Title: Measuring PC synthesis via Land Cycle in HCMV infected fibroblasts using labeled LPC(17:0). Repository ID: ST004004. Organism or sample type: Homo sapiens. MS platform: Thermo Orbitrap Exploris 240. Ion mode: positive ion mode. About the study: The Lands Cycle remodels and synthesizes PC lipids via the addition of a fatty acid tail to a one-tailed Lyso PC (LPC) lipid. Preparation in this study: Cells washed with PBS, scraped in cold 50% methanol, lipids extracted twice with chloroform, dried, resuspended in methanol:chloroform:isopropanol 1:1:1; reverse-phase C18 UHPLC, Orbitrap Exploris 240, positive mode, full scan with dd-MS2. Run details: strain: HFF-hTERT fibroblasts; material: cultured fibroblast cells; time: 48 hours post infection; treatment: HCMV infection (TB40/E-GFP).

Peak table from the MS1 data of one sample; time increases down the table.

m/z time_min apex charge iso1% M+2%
579.4021 10.32 3.1e4 - - -
912.7651 10.33 3.7e4 1 81 -
753.6731 10.34 3.8e4 - - -
537.4876 10.35 5.8e4 1 36 -
747.5907 10.35 4.2e4 - - -
565.5191 10.35 3.6e4 - - -
454.2279 10.36 2.7e4 - - -
200.2009 10.38 2.7e4 - - -
536.3376 10.39 3.0e4 - - -
486.2755 10.39 2.4e4 - - -
396.3472 10.40 2.4e4 - - -
408.2382 10.40 2.4e4 - - -
661.4928 10.41 3.0e4 - - -
402.2083 10.44 3.1e4 - - -
752.6765 10.47 3.4e4 - - -
443.2986 10.47 3.1e4 - - -
480.3955 10.47 2.7e4 - - -
288.2896 10.48 2.4e4 - - -
302.3054 10.50 3.2e4 - - -
888.7656 10.51 2.4e4 - - -
694.5383 10.52 2.4e4 - - -
429.2403 10.53 2.7e4 - - -
415.2724 10.55 3.2e4 - - -
454.2282 10.56 2.7e4 - - -
436.2331 10.56 2.6e4 - - -
914.7807 10.57 5.0e4 - - -
482.4285 10.57 2.4e4 - - -
848.7706 10.60 2.9e4 - - -
915.7842 10.60 2.8e4 - - -
449.2728 10.60 2.7e4 - - -
645.5764 10.60 2.5e4 - - -
309.2060 10.61 2.5e4 - - -
614.1804 10.64 3.0e4 - - -
764.6764 10.65 2.6e4 - - -
661.4925 10.65 2.4e4 - - -
330.3367 10.66 2.5e4 - - -
760.6509 10.67 5.0e4 - - -
424.8970 10.69 2.5e4 - - -
537.4877 10.69 2.5e4 - - -
410.1654 10.70 2.5e4 - - -
378.2179 10.72 3.0e4 - - -
762.6240 10.72 2.5e4 - - -
660.5929 10.73 2.8e4 - - -
394.1782 10.74 2.5e4 - - -
291.2531 10.74 2.4e4 - - -
673.6073 10.74 2.4e4 - - -
596.3583 10.79 3.1e4 - - -
675.5084 10.79 3.1e4 - - -
744.7083 10.79 2.7e4 - - -
804.7091 10.79 2.4e4 - - -
565.5194 10.81 2.7e4 - - -
690.5000 10.82 2.4e4 - - -
299.1635 10.83 2.7e4 - - -
457.1994 10.83 2.4e4 - - -
532.2752 10.85 2.6e4 - - -
916.7956 10.87 2.8e4 - - -
613.5151 10.87 2.6e4 - - -
499.4033 10.87 2.6e4 - - -
548.3943 10.87 2.4e4 - - -
689.1993 10.88 2.6e4 - - -
486.3023 10.89 3.7e4 - - -
535.1525 10.89 2.5e4 - - -
898.7852 10.89 2.4e4 - - -
758.7242 10.93 3.1e4 - - -
962.8188 10.94 2.6e4 - - -
288.2897 10.94 2.5e4 - - -
897.6945 10.95 3.9e4 1 56 -
518.4494 10.95 2.4e4 - - -
674.6301 10.96 3.3e4 - - -
366.3214 10.96 2.7e4 - - -
766.6920 10.96 2.5e4 - - -
850.7858 10.97 2.6e4 - - -
514.3526 10.98 2.6e4 - - -
426.1777 10.99 3.3e4 - - -
512.4157 10.99 3.1e4 - - -
590.5358 10.99 2.6e4 - - -
297.0824 10.99 2.5e4 - - -
420.2467 10.99 2.5e4 - - -
780.7072 10.99 2.5e4 - - -
607.2100 11.02 2.4e4 - - -
493.2580 11.02 2.4e4 - - -
231.0062 11.04 3.0e4 - - -
465.3767 11.04 2.7e4 - - -
474.3212 11.04 2.5e4 - - -
792.7072 11.06 3.6e4 - - -
280.1624 11.06 3.0e4 - - -
410.1657 11.07 3.7e4 - - -
607.4341 11.07 2.6e4 - - -
876.8017 11.08 3.0e4 1 76 -
396.3472 11.09 2.6e4 - - -
684.3224 11.09 2.5e4 - - -
327.0782 11.10 2.5e4 - - -
614.1806 11.11 3.0e4 - - -
339.1545 11.11 2.5e4 - - -
509.2122 11.12 2.8e4 - - -
763.2179 11.12 2.6e4 - - -
836.2386 11.12 2.5e4 - - -
226.9516 11.14 3.6e4 - - -
773.2744 11.15 2.8e4 - - -
249.1850 11.15 2.4e4 - - -
952.8312 11.16 4.8e4 1 63 -
579.4023 11.16 2.9e4 - - -
780.7076 11.16 2.8e4 - - -
661.6171 11.17 2.9e4 - - -
818.7241 11.17 2.5e4 1 54 -
868.7388 11.18 5.7e4 1 67 -
902.8174 11.18 4.0e4 - - -
317.1724 11.18 2.6e4 - - -
436.2333 11.18 2.6e4 - - -
579.2719 11.18 2.5e4 - - -
424.8968 11.18 2.5e4 - - -
512.3368 11.18 2.4e4 - - -
443.2986 11.19 3.0e4 - - -
462.2657 11.20 3.7e4 - - -
722.5277 11.21 2.5e4 - - -
950.8167 11.22 4.0e4 1 58 -
236.1726 11.22 3.5e4 - - -
921.7651 11.23 4.8e4 1 89 -
349.2589 11.23 4.6e4 - - -
536.3373 11.23 3.9e4 - - -
548.3944 11.23 3.0e4 - - -
903.8206 11.23 2.8e4 - - -
429.2403 11.23 2.7e4 - - -
394.1781 11.24 3.5e4 - - -
824.7706 11.25 2.7e4 - - -
493.2583 11.25 2.5e4 - - -
852.8012 11.27 6.1e4 1 68 -
413.1929 11.28 3.3e4 - - -
928.8326 11.29 3.5e4 1 75 -
645.5767 11.29 2.6e4 - - -
317.1723 11.31 2.4e4 - - -
844.7388 11.33 5.2e4 1 64 -
473.1525 11.33 3.2e4 - - -
276.1957 11.36 2.5e4 - - -
511.3975 11.36 2.5e4 - - -
594.3602 11.37 3.8e4 - - -
876.8004 11.37 3.1e4 - - -
769.7105 11.37 2.7e4 - - -
305.2686 11.37 2.7e4 - - -
379.1308 11.37 2.7e4 - - -
288.2896 11.37 2.7e4 - - -
548.3941 11.37 2.6e4 - - -
878.8165 11.38 5.8e4 1 72 -
529.4137 11.38 3.2e4 - - -
585.4834 11.38 3.0e4 - - -
443.2309 11.38 3.0e4 - - -
763.7287 11.38 2.8e4 - - -
565.4345 11.38 2.7e4 - - -
613.5147 11.38 2.7e4 - - -
900.7997 11.38 2.7e4 - - -
534.4519 11.38 2.6e4 - - -
499.4035 11.40 2.6e4 - - -
794.7231 11.42 5.8e4 1 77 -
424.8969 11.42 2.7e4 - - -
465.3769 11.44 3.8e4 - - -
891.6836 11.44 3.1e4 - - -
309.2060 11.44 2.7e4 - - -
366.3213 11.44 2.6e4 - - -
689.1994 11.44 2.4e4 - - -
836.2375 11.45 3.1e4 - - -
394.3467 11.45 2.9e4 - - -
763.2186 11.45 2.6e4 - - -
958.8764 11.45 2.6e4 - - -
684.5907 11.45 2.6e4 - - -
752.4007 11.46 3.6e4 - - -
665.5695 11.46 3.0e4 - - -
341.1746 11.46 2.9e4 - - -
446.2902 11.48 2.8e4 - - -
359.0285 11.48 2.4e4 - - -
396.2286 11.49 3.5e4 - - -
396.3472 11.49 2.8e4 - - -
227.0222 11.49 2.7e4 - - -
862.7844 11.50 2.5e4 - - -
825.6949 11.51 5.4e4 1 60 -
722.5275 11.51 3.9e4 - - -
631.4822 11.51 3.6e4 - - -
614.4838 11.51 3.4e4 - - -
282.2216 11.51 2.6e4 - - -
770.6770 11.51 2.5e4 - - -
970.7164 11.52 3.2e4 - - -
313.2739 11.52 3.1e4 - - -
390.2275 11.52 3.1e4 - - -
621.4975 11.52 2.5e4 - - -
282.2791 11.53 3.6e4 - - -
674.6300 11.53 3.0e4 - - -
556.4420 11.53 2.9e4 - - -
541.4466 11.53 2.6e4 - - -
587.4554 11.54 5.6e4 - - -
890.8157 11.54 5.1e4 - - -
766.5807 11.54 4.0e4 - - -
910.7859 11.54 3.7e4 - - -
402.2082 11.54 3.1e4 - - -
339.1543 11.54 2.8e4 - - -
429.2398 11.54 2.6e4 - - -
449.1544 11.54 2.5e4 - - -
748.5419 11.54 2.4e4 - - -
660.5926 11.55 2.9e4 - - -
200.2009 11.55 2.9e4 - - -
808.7390 11.55 2.9e4 - - -
721.4146 11.55 2.6e4 - - -
